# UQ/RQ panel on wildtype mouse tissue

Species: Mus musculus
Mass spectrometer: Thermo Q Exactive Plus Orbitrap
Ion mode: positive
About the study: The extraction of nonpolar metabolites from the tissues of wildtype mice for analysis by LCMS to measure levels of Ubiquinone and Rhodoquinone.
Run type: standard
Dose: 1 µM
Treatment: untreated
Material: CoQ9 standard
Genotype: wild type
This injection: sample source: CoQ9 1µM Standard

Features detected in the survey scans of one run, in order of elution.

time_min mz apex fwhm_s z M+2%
4.78 804.268 1.9e4 3 - -
4.81 624.606 3.0e4 9 - -
4.81 673.477 2.8e4 6 - -
4.81 635.464 2.1e4 6 - -
4.81 672.523 1.9e4 15 - -
4.82 806.729 2.1e4 7 - -
4.82 692.649 1.8e4 10 - -
4.82 816.657 1.6e4 11 - -
4.83 766.523 3.1e4 4 - -
4.83 874.800 3.0e4 11 1 -
4.83 828.650 2.9e4 6 - -
4.83 903.646 2.9e4 5 - -
4.83 862.776 2.7e4 8 - -
4.83 705.511 2.3e4 18 - -
4.83 721.506 2.0e4 4 - -
4.83 844.704 1.9e4 15 - -
4.83 802.604 1.8e4 6 - -
4.83 668.629 1.7e4 5 - -
4.83 830.638 1.7e4 9 - -
4.83 926.270 1.5e4 15 - -
4.83 854.718 1.5e4 9 - -
4.84 670.417 3.5e4 84 - -
4.84 813.624 3.4e4 7 - -
4.84 788.598 3.1e4 4 - -
4.84 942.728 3.0e4 6 - -
4.84 619.530 2.9e4 6 1 -
4.84 946.729 2.8e4 10 - -
4.84 699.394 2.8e4 13 - -
4.84 952.725 2.4e4 5 - -
4.84 948.710 2.3e4 4 - -
4.84 900.780 2.0e4 34 - -
4.84 817.588 2.0e4 12 - -
4.84 880.754 1.9e4 4 - -
4.84 618.628 1.8e4 9 - -
4.84 964.727 1.7e4 7 - -
4.84 924.269 1.6e4 16 - -
4.85 848.751 2.9e4 6 - -
4.86 648.619 1.6e4 7 1 -
4.87 843.716 3.2e4 12 - -
4.87 631.473 3.2e4 13 - -
4.87 704.406 3.0e4 9 - -
4.87 633.645 2.9e4 7 - -
4.87 855.635 2.9e4 6 - -
4.87 785.568 2.9e4 6 - -
4.87 651.551 2.7e4 6 1 -
4.87 836.582 2.7e4 4 - -
4.87 630.472 2.7e4 9 - -
4.87 642.513 2.5e4 28 - -
4.87 673.494 2.5e4 4 - -
4.87 797.569 2.5e4 7 - -
4.87 827.602 2.4e4 10 - -
4.87 955.738 2.4e4 14 - -
4.87 834.760 2.2e4 8 - -
4.87 703.541 1.9e4 8 - -
4.87 968.717 1.7e4 6 - -
4.87 716.553 1.7e4 3 - -
4.87 962.733 1.7e4 14 - -
4.87 640.589 1.7e4 6 - -
4.87 873.754 1.5e4 9 - -
4.88 811.573 3.4e4 6 - -
4.88 773.570 3.2e4 4 - -
4.88 864.768 2.5e4 21 - -
4.88 861.620 2.4e4 20 - -
4.88 760.574 2.3e4 10 - -
4.88 847.626 2.3e4 7 - -
4.88 609.592 2.2e4 21 - -
4.88 688.523 1.9e4 6 - -
4.88 732.550 1.8e4 5 - -
4.88 717.555 1.7e4 18 - -
4.88 735.509 1.6e4 5 - -
4.89 659.519 2.3e4 25 - -
4.89 762.690 2.0e4 7 1 -
4.89 770.626 1.8e4 10 - -
4.89 633.445 1.5e4 6 - -
4.90 950.670 2.6e4 3 - -
4.90 719.532 2.1e4 9 - -
4.90 733.542 1.8e4 16 1 -
4.90 662.441 1.6e4 2 - -
4.90 661.443 1.5e4 7 - -
4.93 686.632 3.1e4 4 1 -
4.93 759.568 2.2e4 15 - -
4.93 629.600 1.7e4 4 - -
4.95 811.558 3.4e4 6 - -
4.95 947.673 3.1e4 10 - -
4.95 605.416 2.7e4 17 - -
4.95 942.716 2.6e4 10 - -
4.95 791.557 2.5e4 20 - -
4.95 970.739 2.2e4 9 - -
4.95 656.506 2.2e4 30 - -
4.95 825.598 2.1e4 10 - -
4.95 930.684 1.8e4 3 - -
4.95 735.519 1.8e4 10 - -
4.95 772.600 1.5e4 9 - -
4.96 864.273 3.0e4 3 - -
4.96 665.570 2.7e4 5 1 -
4.96 718.657 2.4e4 4 1 -
4.96 961.702 2.2e4 10 - -
4.96 847.634 1.6e4 6 - -
4.96 744.585 1.5e4 5 - -
4.97 751.529 3.6e4 9 - -
4.97 731.485 2.7e4 6 - -
4.97 702.528 1.9e4 43 1 -
4.97 866.263 1.8e4 2 - -
4.97 757.581 1.8e4 5 - -
4.98 819.599 3.4e4 20 - -
4.98 888.754 3.4e4 4 - -
4.98 799.577 3.2e4 16 - -
4.98 766.519 3.1e4 6 - -
4.98 858.667 3.0e4 17 - -
4.98 890.787 2.9e4 50 - -
4.98 693.471 2.8e4 27 1 -
4.98 944.718 2.8e4 20 - -
4.98 835.576 2.7e4 13 - -
4.98 774.579 2.7e4 17 - -
4.98 792.593 2.6e4 5 - -
4.98 862.776 2.4e4 9 - -
4.98 963.732 2.3e4 13 - -
4.98 803.598 2.2e4 23 - -
4.98 809.579 2.2e4 6 - -
4.98 758.585 2.0e4 9 - -
4.98 834.737 2.0e4 16 - -
4.98 950.698 2.0e4 5 - -
4.98 973.740 1.8e4 30 - -
4.98 959.728 1.7e4 6 - -
4.98 853.609 1.7e4 13 - -
4.98 608.589 1.6e4 7 - -
4.98 977.742 1.6e4 3 - -
4.98 755.544 1.5e4 5 - -
4.98 691.488 1.5e4 11 - -
4.99 773.562 2.9e4 7 - -
4.99 797.642 2.8e4 2 - -
4.99 785.571 2.8e4 4 - -
4.99 837.604 2.7e4 4 - -
4.99 704.414 2.7e4 7 - -
4.99 631.561 2.6e4 16 - -
4.99 747.543 2.5e4 12 - -
4.99 688.525 2.3e4 19 - -
4.99 788.585 2.3e4 9 - -
4.99 757.589 2.2e4 17 - -
4.99 796.664 1.8e4 6 - -
4.99 784.618 1.5e4 4 - -
5.00 609.978 2.6e4 4 - -
5.01 766.526 3.0e4 43 - -
5.01 610.391 2.8e4 4 - -
5.01 788.594 2.7e4 11 - -
5.01 617.139 2.1e4 4 - -
5.01 827.625 1.9e4 4 - -
5.01 622.431 1.7e4 18 - -
5.02 954.738 2.8e4 29 - -
5.02 811.564 2.8e4 18 - -
5.02 616.174 2.6e4 4 - -
5.02 877.759 2.3e4 3 - -
5.02 760.576 2.3e4 93 - -
5.02 876.773 2.2e4 7 - -
5.02 959.712 2.1e4 23 1 -
5.02 969.724 2.0e4 3 - -
5.02 795.555 1.9e4 10 - -
5.02 850.744 1.8e4 10 - -
5.02 851.597 1.5e4 21 - -
5.02 829.621 1.5e4 6 - -
5.03 642.603 2.6e4 5 1 45
5.03 672.531 2.5e4 10 - -
5.03 732.551 2.2e4 4 - -
5.03 834.759 2.2e4 11 - -
5.03 749.541 1.7e4 4 - -
5.03 699.500 1.5e4 6 - -
5.04 855.647 3.5e4 14 1 -
5.04 797.651 3.4e4 2 - -
5.04 674.634 2.7e4 6 1 29
5.04 843.715 2.6e4 16 1 -
5.04 631.473 2.5e4 22 - -
5.04 639.425 2.4e4 14 - -
5.04 831.597 2.0e4 6 - -
5.04 864.639 1.8e4 14 - -
5.06 771.619 2.9e4 9 - -
5.06 901.688 2.4e4 3 - -
5.06 772.617 2.4e4 5 - -
5.06 699.509 1.7e4 4 - -
5.06 948.691 1.7e4 11 - -
5.07 814.632 2.5e4 10 - -
5.07 854.689 2.1e4 3 - -
5.07 834.221 1.7e4 4 1 55
5.07 816.657 1.5e4 11 - -
5.07 853.730 1.5e4 4 - -
5.07 844.704 1.5e4 17 - -
5.08 888.784 3.2e4 6 - -
5.08 828.647 3.0e4 6 - -
5.08 856.665 2.8e4 12 - -
5.08 835.588 2.5e4 16 - -
5.08 675.502 2.5e4 23 - -
5.08 877.738 2.2e4 8 - -
5.08 716.551 1.9e4 27 - -
5.08 732.680 1.6e4 4 - -
5.09 767.520 2.0e4 6 - -
5.09 668.622 1.7e4 20 - -
5.09 686.539 1.6e4 25 - -
5.10 745.591 1.8e4 6 - -
5.10 800.576 1.8e4 12 - -
5.10 653.475 1.8e4 14 1 -
5.11 967.703 3.4e4 15 1 -
5.11 902.704 3.1e4 6 - -
5.11 811.576 2.8e4 7 - -
5.11 773.576 2.7e4 8 - -
5.11 672.534 2.6e4 51 - -
5.11 955.731 2.6e4 6 - -
5.11 714.443 2.4e4 18 - -
5.11 793.572 2.4e4 17 - -
5.11 957.710 2.3e4 28 1 -
5.11 693.463 2.3e4 7 - -
5.11 821.612 2.3e4 16 - -
5.11 732.543 2.2e4 7 - -
5.11 611.341 2.2e4 6 - -
5.11 961.719 2.2e4 26 - -
5.11 731.549 2.2e4 5 - -
5.11 853.720 2.1e4 17 - -
5.11 618.619 2.1e4 11 - -
5.11 786.582 2.0e4 10 - -
5.11 970.728 1.9e4 7 - -
5.11 653.473 1.7e4 29 1 -
5.11 966.724 1.6e4 4 - -
5.11 662.454 1.5e4 6 - -
5.11 847.619 1.5e4 20 - -
5.12 942.731 3.2e4 18 - -
5.12 775.578 2.6e4 5 - -
5.12 767.539 1.9e4 9 - -
5.12 746.566 1.5e4 8 - -
5.12 699.498 1.5e4 4 - -
5.13 652.639 3.1e4 17 - -
5.13 971.733 2.1e4 22 - -
5.13 862.778 1.8e4 3 - -
5.14 733.553 1.5e4 4 - -
5.15 635.453 1.8e4 5 - -
5.15 757.581 1.7e4 4 - -
5.15 873.753 1.6e4 14 - -
5.15 812.632 1.6e4 10 - -
5.16 984.282 1.7e4 9 - -
5.17 737.542 3.5e4 21 - -
5.17 688.648 1.8e4 2 - -
5.19 863.635 3.3e4 17 - -
5.19 967.681 2.2e4 8 - -
5.19 965.722 1.8e4 4 - -
5.19 809.566 1.7e4 6 - -
5.20 902.719 2.2e4 5 - -
5.20 970.745 2.1e4 10 1 -
5.20 797.552 2.1e4 4 - -
5.20 976.753 1.7e4 14 - -
5.20 735.524 1.6e4 15 - -
5.20 633.444 1.5e4 8 - -
5.21 863.648 2.9e4 6 - -
5.21 903.639 2.6e4 11 - -
5.21 890.644 2.3e4 10 - -
5.21 796.542 1.9e4 22 - -
5.21 853.595 1.8e4 6 - -
5.22 945.713 2.8e4 4 1 -
5.22 817.445 2.1e4 10 - -
5.22 950.682 2.0e4 5 - -
5.22 800.590 1.7e4 9 - -
5.22 730.558 1.6e4 3 - -
5.23 693.461 2.0e4 5 - -
5.23 823.603 1.9e4 5 - -
5.23 630.481 1.8e4 29 - -
5.23 825.576 1.7e4 5 - -
5.24 688.536 2.0e4 8 - -
5.24 639.417 1.9e4 6 - -
5.25 771.605 2.1e4 11 - -
5.26 963.716 1.7e4 3 - -
5.26 733.550 1.6e4 8 - -
5.26 816.643 1.5e4 6 - -
5.27 888.782 3.2e4 12 - -
5.27 902.700 1.7e4 3 - -
5.27 877.750 1.7e4 7 - -
5.27 834.744 1.5e4 38 - -
5.28 642.516 1.8e4 7 - -
5.29 644.616 1.8e4 6 1 -
5.30 679.476 3.2e4 33 - -
5.31 635.462 2.6e4 9 - -
5.31 862.775 2.5e4 9 - -
5.31 691.488 1.8e4 12 - -
5.31 791.562 1.7e4 7 - -
5.32 655.598 1.5e4 5 - -
5.33 955.711 2.1e4 6 - -
5.34 944.725 3.1e4 20 - -
5.34 963.733 2.4e4 3 - -
5.34 693.471 2.3e4 8 - -
5.34 838.623 2.0e4 10 - -
5.34 825.597 2.0e4 8 - -
5.34 878.743 1.6e4 16 - -
5.35 947.690 3.3e4 15 - -
5.35 890.652 3.3e4 15 - -
5.35 788.603 3.2e4 73 - -
5.35 840.683 3.1e4 26 - -
5.35 605.407 3.1e4 24 - -
5.35 659.528 2.9e4 15 - -
5.35 774.576 2.4e4 8 - -
5.35 704.402 2.4e4 25 - -
5.35 603.446 2.2e4 26 1 -
5.35 809.562 2.2e4 6 - -
5.35 862.754 2.1e4 4 - -
5.35 904.669 2.1e4 6 - -
5.35 900.690 2.0e4 18 - -
5.35 878.753 1.9e4 12 - -
5.35 846.623 1.8e4 9 - -
5.35 844.724 1.8e4 6 - -
5.35 964.721 1.8e4 23 - -
5.35 852.720 1.7e4 9 - -
5.35 765.519 1.7e4 10 - -
5.36 690.190 3.0e4 4 - -
5.36 835.587 2.9e4 7 1 -
5.36 728.461 2.2e4 13 - -
5.36 823.628 1.8e4 7 - -
5.37 837.587 3.5e4 7 - -
5.37 644.503 3.4e4 9 - -
5.37 903.636 3.3e4 7 - -
5.37 835.573 3.0e4 15 - -
5.37 614.806 2.9e4 72 - -
5.37 955.723 2.8e4 15 - -
5.37 661.444 2.6e4 10 - -
5.37 829.614 2.5e4 13 - -
5.37 827.591 2.5e4 9 - -
5.37 774.586 2.4e4 15 - -
5.37 618.612 2.4e4 18 - -
5.37 639.420 2.4e4 20 - -
5.37 814.651 2.3e4 4 - -
5.37 698.773 2.2e4 20 - -
5.37 611.353 2.2e4 17 1 -
5.37 965.720 2.2e4 4 - -
5.37 714.439 2.1e4 8 - -
5.37 817.469 2.1e4 31 1 -
5.37 850.737 2.0e4 5 - -
5.37 791.543 2.0e4 4 - -
5.37 873.754 2.0e4 13 - -
5.37 851.597 1.9e4 12 - -
5.37 684.443 1.9e4 5 - -
5.37 707.479 1.8e4 34 - -
5.37 845.614 1.7e4 7 - -
5.37 706.506 1.6e4 10 - -
5.37 968.716 1.6e4 14 - -
5.37 851.725 1.5e4 3 - -
5.37 860.720 1.5e4 7 - -
5.37 729.546 1.5e4 6 - -
5.37 812.603 1.5e4 8 - -
5.38 785.568 3.6e4 35 - -
5.38 629.478 3.5e4 110 1 -
5.38 879.649 3.5e4 17 - -
5.38 671.470 3.5e4 81 - -
5.38 953.720 3.3e4 27 - -
5.38 813.610 3.3e4 18 - -
5.38 858.665 3.3e4 25 - -
5.38 773.563 3.2e4 17 - -
5.38 950.676 3.2e4 10 - -
5.38 819.598 3.1e4 15 1 -
5.38 630.781 2.9e4 20 1 -
5.38 752.509 2.9e4 6 1 -
5.38 699.392 2.7e4 17 - -
5.38 969.724 2.6e4 10 - -
5.38 633.650 2.5e4 5 - -
5.38 827.603 2.5e4 18 - -
5.38 786.596 2.3e4 14 - -
5.38 771.616 2.3e4 4 - -
5.38 732.553 2.3e4 17 - -
5.38 959.718 2.2e4 22 - -
5.38 604.619 2.2e4 6 - -
5.38 971.742 2.2e4 19 1 71
5.38 691.159 2.2e4 5 - -
5.38 646.759 2.1e4 29 - -
5.38 611.346 2.1e4 10 1 -
5.38 856.649 2.1e4 14 - -
5.38 757.591 2.1e4 28 - -
5.38 731.551 2.1e4 5 - -
5.38 607.389 2.1e4 4 - -
5.38 975.758 2.0e4 39 1 -
5.38 812.617 1.9e4 7 - -
5.38 962.721 1.9e4 14 - -
5.38 880.754 1.8e4 17 - -
5.39 752.513 3.2e4 98 1 -
5.39 879.740 3.1e4 17 - -
5.39 810.549 2.6e4 20 - -
5.39 802.599 1.9e4 32 - -
5.39 744.579 1.7e4 158 - -
5.39 746.564 1.7e4 5 - -
5.39 758.579 1.6e4 20 - -
5.40 716.554 2.1e4 49 1 -
5.40 803.602 1.9e4 13 - -
5.41 821.614 2.3e4 12 - -
5.41 688.522 2.0e4 5 - -
5.41 767.543 1.7e4 7 - -
5.41 804.604 1.6e4 9 - -
5.41 816.653 1.5e4 12 - -
5.42 841.705 3.5e4 6 - -
5.42 601.441 3.4e4 4 1 -
5.42 658.512 3.1e4 167 - -
5.42 942.714 2.7e4 15 - -
5.42 759.566 2.7e4 45 - -
5.42 957.701 2.4e4 20 - -
5.42 902.711 2.3e4 7 - -
5.42 755.566 2.1e4 30 - -
5.42 776.578 2.0e4 35 - -
5.42 611.605 1.8e4 5 - -
5.42 948.718 1.7e4 3 - -
5.43 975.736 1.7e4 6 - -
